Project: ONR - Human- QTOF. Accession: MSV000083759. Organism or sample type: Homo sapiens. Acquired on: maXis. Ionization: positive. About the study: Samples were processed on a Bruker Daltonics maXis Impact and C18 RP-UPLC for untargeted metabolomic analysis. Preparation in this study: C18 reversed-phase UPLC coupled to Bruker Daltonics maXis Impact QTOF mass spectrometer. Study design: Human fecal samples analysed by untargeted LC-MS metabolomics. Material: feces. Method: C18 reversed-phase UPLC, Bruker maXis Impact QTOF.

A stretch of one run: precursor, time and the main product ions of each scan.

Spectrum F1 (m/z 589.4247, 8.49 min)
[109.1035,2%]
[317.1726,6%]
[411.3609,50%]
[412.3640,15%]
[587.3582,6%]
[587.5506,12%]
[589.4280,100%]

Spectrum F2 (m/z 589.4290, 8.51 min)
[109.1015,3%]
[157.1027,3%]
[167.1060,3%]
[227.1272,4%]
[293.2098,4%]
[317.1653,5%]
[335.2317,3%]
[371.2409,3%]
[399.2721,3%]
[411.3619,43%]
[412.3637,15%]
[519.2630,5%]
[586.3863,2%]
[587.3134,3%]
[587.3552,7%]
[587.4168,5%]
[587.5499,21%]
[589.4270,100%]

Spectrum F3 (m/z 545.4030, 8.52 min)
[123.1132,2%]
[183.0586,2%]
[543.3293,3%]
[543.3646,2%]
[545.4045,100%]

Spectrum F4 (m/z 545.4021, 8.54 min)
[223.1304,2%]
[543.3222,2%]
[543.3651,3%]
[545.4017,100%]

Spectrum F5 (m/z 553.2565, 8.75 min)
[125.0962,3%]
[171.1022,2%]
[298.3472,2%]
[419.1800,5%]
[550.6288,100%]
[551.2799,2%]
[551.3517,4%]
[551.6314,55%]
[553.2552,70%]

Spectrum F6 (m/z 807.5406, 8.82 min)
[125.0575,5%]
[184.0719,9%]
[227.1288,8%]
[347.2172,5%]
[552.5373,17%]
[804.4833,5%]
[804.5358,5%]
[805.5200,19%]
[807.5429,100%]

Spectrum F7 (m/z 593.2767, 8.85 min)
[121.1004,4%]
[239.1322,3%]
[447.2106,3%]
[460.2144,4%]
[533.2574,23%]
[534.2595,9%]
[535.2762,3%]
[590.3804,3%]
[591.3866,15%]
[591.4610,3%]
[593.2770,100%]

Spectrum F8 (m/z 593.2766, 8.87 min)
[283.2682,7%]
[307.1142,5%]
[533.2531,22%]
[590.3433,6%]
[590.4142,8%]
[591.3898,19%]
[593.2760,100%]

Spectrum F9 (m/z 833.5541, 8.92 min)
[283.0186,3%]
[788.4564,3%]
[830.4926,5%]
[830.5610,5%]
[831.5178,11%]
[833.5621,100%]

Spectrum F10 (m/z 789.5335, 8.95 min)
[153.0878,2%]
[155.1078,2%]
[184.0720,4%]
[235.1338,2%]
[257.2453,2%]
[480.3480,2%]
[487.2999,2%]
[491.2565,2%]
[532.3314,2%]
[785.5123,4%]
[786.4590,2%]
[786.5396,3%]
[787.4551,6%]
[787.5060,14%]
[789.5338,100%]

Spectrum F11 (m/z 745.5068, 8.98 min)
[171.1055,1%]
[179.0641,2%]
[209.1518,1%]
[343.2225,2%]
[411.3575,2%]
[503.3385,2%]
[587.4021,1%]
[631.4008,1%]
[742.4503,3%]
[743.3551,1%]
[743.4749,7%]
[745.5071,100%]

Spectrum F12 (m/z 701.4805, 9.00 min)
[140.0682,1%]
[177.1190,1%]
[208.1397,1%]
[306.2829,2%]
[309.2791,1%]
[401.2278,1%]
[547.3557,1%]
[698.4417,2%]
[699.4507,3%]
[701.4808,100%]

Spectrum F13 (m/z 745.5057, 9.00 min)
[137.0581,4%]
[149.0914,3%]
[153.0898,5%]
[401.2280,3%]
[429.3705,3%]
[587.3883,3%]
[742.5238,3%]
[743.4638,7%]
[743.5056,7%]
[745.5080,100%]

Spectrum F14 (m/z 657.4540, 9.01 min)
[95.0861,1%]
[227.1286,2%]
[277.1421,1%]
[347.2177,1%]
[531.3268,1%]
[654.4223,1%]
[655.3929,1%]
[655.4556,1%]
[657.4549,100%]

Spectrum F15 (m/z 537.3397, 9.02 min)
[73.0462,5%]
[191.0675,5%]
[211.0940,6%]
[223.0619,14%]
[225.0453,9%]
[263.1623,21%]
[264.1654,7%]
[266.9996,9%]
[281.0511,6%]
[282.2805,6%]
[285.0095,14%]
[286.0117,6%]
[299.0628,11%]
[301.0580,4%]
[327.2525,5%]
[355.0663,24%]
[356.0682,9%]
[359.0270,4%]
[365.1920,4%]
[393.2313,5%]
[435.2514,12%]
[507.2775,11%]
[509.2835,5%]
[534.3571,4%]
[535.2695,100%]
[535.3575,22%]
[535.3956,14%]
[537.3438,14%]

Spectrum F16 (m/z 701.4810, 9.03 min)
[198.8658,2%]
[213.1120,2%]
[699.3285,2%]
[699.4371,9%]
[701.4823,100%]

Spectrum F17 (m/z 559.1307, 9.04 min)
[197.0793,4%]
[261.1453,6%]
[285.0111,3%]
[299.0717,3%]
[357.0599,6%]
[557.3812,7%]
[559.1318,100%]

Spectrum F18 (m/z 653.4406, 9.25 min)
[211.0941,9%]
[254.2506,7%]
[283.2675,6%]
[299.2535,4%]
[381.3430,3%]
[393.2302,3%]
[465.3325,8%]
[466.3338,4%]
[619.4347,3%]
[650.4264,3%]
[650.4671,5%]
[651.4152,18%]
[653.4386,100%]

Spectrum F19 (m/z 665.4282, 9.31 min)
[197.0789,7%]
[211.0891,5%]
[283.2657,8%]
[289.2171,5%]
[311.2935,44%]
[312.3000,5%]
[409.1797,9%]
[423.2017,5%]
[477.3145,8%]
[491.3347,7%]
[494.4971,13%]
[505.3514,5%]
[662.4641,10%]
[663.4349,23%]
[665.4241,100%]

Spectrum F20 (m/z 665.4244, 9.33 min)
[136.0577,5%]
[145.1027,4%]
[149.0948,6%]
[163.0699,5%]
[200.9507,5%]
[283.2747,5%]
[311.2932,49%]
[312.2959,10%]
[317.1752,5%]
[477.3121,6%]
[491.3277,4%]
[494.4896,12%]
[495.4895,7%]
[505.3475,5%]
[524.4971,6%]
[621.3904,4%]
[662.4614,17%]
[663.4170,11%]
[663.4692,19%]
[665.4235,100%]

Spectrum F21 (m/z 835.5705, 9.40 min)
[255.1193,3%]
[281.1323,4%]
[283.0195,6%]
[533.0052,4%]
[574.5165,10%]
[575.5267,3%]
[832.5519,5%]
[833.5479,15%]
[835.5764,100%]

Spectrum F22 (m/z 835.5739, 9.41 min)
[227.1235,5%]
[237.1102,4%]
[283.0203,9%]
[574.5153,8%]
[575.5132,6%]
[832.5285,6%]
[833.5346,9%]
[835.5740,100%]

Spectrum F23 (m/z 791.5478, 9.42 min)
[184.0708,3%]
[191.1091,3%]
[433.2143,3%]
[788.5216,3%]
[789.5126,9%]
[791.5489,100%]

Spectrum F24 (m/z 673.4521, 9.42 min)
[184.8850,8%]
[209.0762,6%]
[227.1341,6%]
[267.1212,6%]
[455.3752,6%]
[670.4639,9%]
[671.4305,21%]
[671.4609,24%]
[673.4518,100%]

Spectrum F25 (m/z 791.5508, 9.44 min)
[505.3476,3%]
[549.3720,3%]
[773.4982,3%]
[789.4996,12%]
[789.5627,5%]
[791.5491,100%]

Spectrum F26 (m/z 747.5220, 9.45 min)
[111.0820,3%]
[183.0625,2%]
[226.9477,2%]
[431.2704,4%]
[744.4986,4%]
[745.4718,9%]
[745.5021,8%]
[747.5222,100%]

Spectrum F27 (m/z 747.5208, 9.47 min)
[137.0584,4%]
[195.1013,3%]
[207.0981,4%]
[341.3060,2%]
[631.3807,2%]
[744.4601,3%]
[744.5272,3%]
[745.4789,7%]
[747.5222,100%]

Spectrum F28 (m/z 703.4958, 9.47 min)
[184.0744,9%]
[306.2768,3%]
[387.2512,2%]
[401.2395,5%]
[699.9715,4%]
[700.4738,5%]
[701.4257,7%]
[701.4874,9%]
[703.4992,100%]

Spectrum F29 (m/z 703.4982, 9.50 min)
[137.0577,2%]
[184.0725,11%]
[193.0848,2%]
[226.9471,3%]
[306.2853,3%]
[401.2269,3%]
[700.4680,4%]
[701.4224,4%]
[701.4832,7%]
[703.4952,100%]

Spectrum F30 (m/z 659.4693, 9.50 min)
[136.0616,2%]
[237.1055,2%]
[363.2136,2%]
[656.4523,3%]
[657.4399,6%]
[657.5051,2%]
[659.4703,100%]

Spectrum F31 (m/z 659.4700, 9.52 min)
[123.0413,3%]
[184.8893,3%]
[195.1012,3%]
[279.1602,3%]
[655.9400,3%]
[656.4265,5%]
[657.3983,3%]
[657.4506,10%]
[659.4703,100%]

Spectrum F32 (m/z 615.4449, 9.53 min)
[109.0996,4%]
[135.0777,4%]
[184.8845,4%]
[195.0994,3%]
[237.1109,3%]
[269.1851,4%]
[313.2679,4%]
[329.2433,5%]
[330.2535,3%]
[347.2206,5%]
[387.2295,5%]
[410.3447,3%]
[425.3452,10%]
[426.3500,3%]
[427.3562,5%]
[613.4331,5%]
[613.5853,3%]
[615.4454,100%]

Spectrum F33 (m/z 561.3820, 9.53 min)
[81.0709,7%]
[123.0454,5%]
[149.1311,6%]
[263.1614,92%]
[264.1623,6%]
[281.2955,20%]
[282.2783,76%]
[283.2865,11%]
[295.1478,6%]
[299.3037,22%]
[309.3255,21%]
[310.3091,100%]
[311.3090,19%]
[319.2279,5%]
[327.3355,22%]
[558.2729,6%]
[559.1299,12%]
[559.3177,8%]
[559.3967,31%]
[559.5191,11%]
[561.3842,48%]

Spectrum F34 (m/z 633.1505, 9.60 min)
[132.9906,2%]
[149.0431,1%]
[193.0827,3%]
[223.0622,5%]
[224.0593,2%]
[225.0500,2%]
[227.0410,2%]
[237.1142,2%]
[267.0009,2%]
[268.9963,2%]
[283.2632,2%]
[287.0043,3%]
[300.0622,2%]
[301.0605,2%]
[307.1513,1%]
[307.1974,2%]
[311.2892,3%]
[317.1707,1%]
[355.0742,2%]
[356.0709,6%]
[357.0702,8%]
[358.0677,2%]
[361.0370,2%]
[371.1082,2%]
[377.2419,2%]
[630.4029,2%]
[631.4249,5%]
[633.1495,100%]

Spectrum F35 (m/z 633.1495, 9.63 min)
[195.1048,5%]
[223.0625,5%]
[283.2609,5%]
[287.0117,4%]
[301.0564,5%]
[311.2957,6%]
[356.0723,5%]
[357.0699,6%]
[361.0232,5%]
[573.3911,5%]
[631.4197,15%]
[631.4572,12%]
[633.1522,100%]

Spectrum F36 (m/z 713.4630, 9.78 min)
[151.1443,6%]
[165.0905,6%]
[211.0939,53%]
[212.0929,6%]
[293.1354,6%]
[431.2048,5%]
[623.4692,100%]
[624.4706,47%]
[625.4749,8%]
[710.4805,8%]
[711.4518,8%]
[711.5311,6%]
[713.4647,10%]

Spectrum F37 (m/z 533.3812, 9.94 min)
[80.9470,6%]
[123.1136,5%]
[137.0592,6%]
[211.0965,7%]
[282.2776,8%]
[531.3614,14%]
[531.3965,12%]
[533.3817,100%]

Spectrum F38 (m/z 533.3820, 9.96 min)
[121.1012,4%]
[184.8842,7%]
[197.0809,4%]
[282.2812,6%]
[531.3693,9%]
[531.4261,7%]
[533.3824,100%]

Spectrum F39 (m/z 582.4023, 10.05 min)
[123.0396,3%]
[184.8921,5%]
[193.0838,4%]
[197.0792,3%]
[578.6516,4%]
[579.4282,5%]
[579.6684,12%]
[582.4023,100%]

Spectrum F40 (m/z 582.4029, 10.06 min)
[209.0769,3%]
[255.2313,5%]
[311.1433,4%]
[558.0151,5%]
[578.6534,3%]
[579.3505,5%]
[579.3869,6%]
[579.4307,4%]
[579.6606,16%]
[580.5911,5%]
[580.6671,6%]
[582.4024,100%]

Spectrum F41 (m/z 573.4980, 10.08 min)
[173.1514,5%]
[184.8841,5%]
[233.1155,6%]
[316.1607,5%]
[317.1723,10%]
[571.4626,6%]
[573.4946,100%]

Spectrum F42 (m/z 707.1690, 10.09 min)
[73.0457,1%]
[109.0992,1%]
[140.0680,2%]
[169.0519,2%]
[184.0723,2%]
[223.0635,2%]
[267.9978,2%]
[268.9954,1%]
[285.0105,2%]
[287.0052,2%]
[297.0816,2%]
[299.0683,2%]
[355.0709,5%]
[356.0703,4%]
[357.0639,6%]
[358.0651,2%]
[359.0273,1%]
[361.0275,2%]
[362.0236,1%]
[371.1531,1%]
[373.0983,1%]
[430.0889,2%]
[431.0894,2%]
[432.0896,1%]
[704.4429,1%]
[704.4930,1%]
[705.4460,4%]
[707.1682,100%]

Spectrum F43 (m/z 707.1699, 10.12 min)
[123.0793,2%]
[206.8911,1%]
[223.0574,2%]
[225.0600,2%]
[225.1069,1%]
[285.0091,1%]
[287.0087,1%]
[299.0609,1%]
[300.0648,1%]
[302.0569,1%]
[337.2543,1%]
[355.0695,4%]
[356.0721,5%]
[357.0698,5%]
[359.0323,3%]
[360.0283,2%]
[361.0285,2%]
[371.1024,1%]
[431.0859,1%]
[469.3621,1%]
[703.5069,3%]
[704.4744,2%]
[705.4441,2%]
[705.4942,6%]
[707.1681,100%]

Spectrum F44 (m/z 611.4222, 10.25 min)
[123.0421,3%]
[184.8871,5%]
[282.2781,4%]
[283.2655,10%]
[311.1481,3%]
[342.7672,4%]
[411.3570,4%]
[611.4252,100%]

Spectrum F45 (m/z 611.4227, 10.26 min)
[123.0423,3%]
[184.8888,3%]
[237.1098,2%]
[608.4315,3%]
[609.3689,3%]
[609.4911,4%]
[611.4212,100%]

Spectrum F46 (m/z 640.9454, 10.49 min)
[121.0991,5%]
[123.0438,5%]
[242.8478,4%]
[283.2601,8%]
[284.2655,6%]
[311.2905,9%]
[638.6090,6%]
[639.4344,7%]
[640.9483,100%]

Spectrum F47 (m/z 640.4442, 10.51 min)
[107.9654,4%]
[137.0585,4%]
[164.9183,9%]
[224.1361,4%]
[283.2599,13%]
[284.8162,5%]
[311.2949,14%]
[637.4854,4%]
[638.6031,9%]
[640.4435,100%]

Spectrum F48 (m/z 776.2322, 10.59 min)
[167.0551,11%]
[221.0835,7%]
[223.0642,29%]
[225.0410,15%]
[239.0971,7%]
[267.0013,16%]
[267.1202,9%]
[281.0509,21%]
[283.0459,6%]
[285.0091,15%]
[297.0817,11%]
[299.0591,32%]
[300.0644,7%]
[341.0181,16%]
[342.0199,11%]
[355.0682,100%]
[356.0694,26%]
[357.0671,17%]
[359.0266,27%]
[360.0278,16%]
[361.0242,9%]
[371.1008,40%]
[372.1001,13%]
[373.0947,11%]
[429.0863,26%]
[430.0917,8%]
[431.0920,10%]
[773.6000,7%]

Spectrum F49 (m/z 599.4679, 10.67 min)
[123.0810,2%]
[142.9389,2%]
[157.1015,4%]
[217.1050,3%]
[265.1048,2%]
[317.1708,13%]
[371.1628,3%]
[411.3625,100%]
[412.3655,35%]
[413.3689,4%]

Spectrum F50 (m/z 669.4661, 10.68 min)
[123.0393,5%]
[223.0930,4%]
[284.8140,7%]
[311.2955,18%]
[312.2977,5%]
[650.5424,3%]
[667.4117,4%]
[669.4622,100%]

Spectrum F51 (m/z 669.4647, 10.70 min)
[137.0557,6%]
[237.1088,4%]
[284.8129,8%]
[311.2907,13%]
[667.3644,3%]
[669.4641,100%]
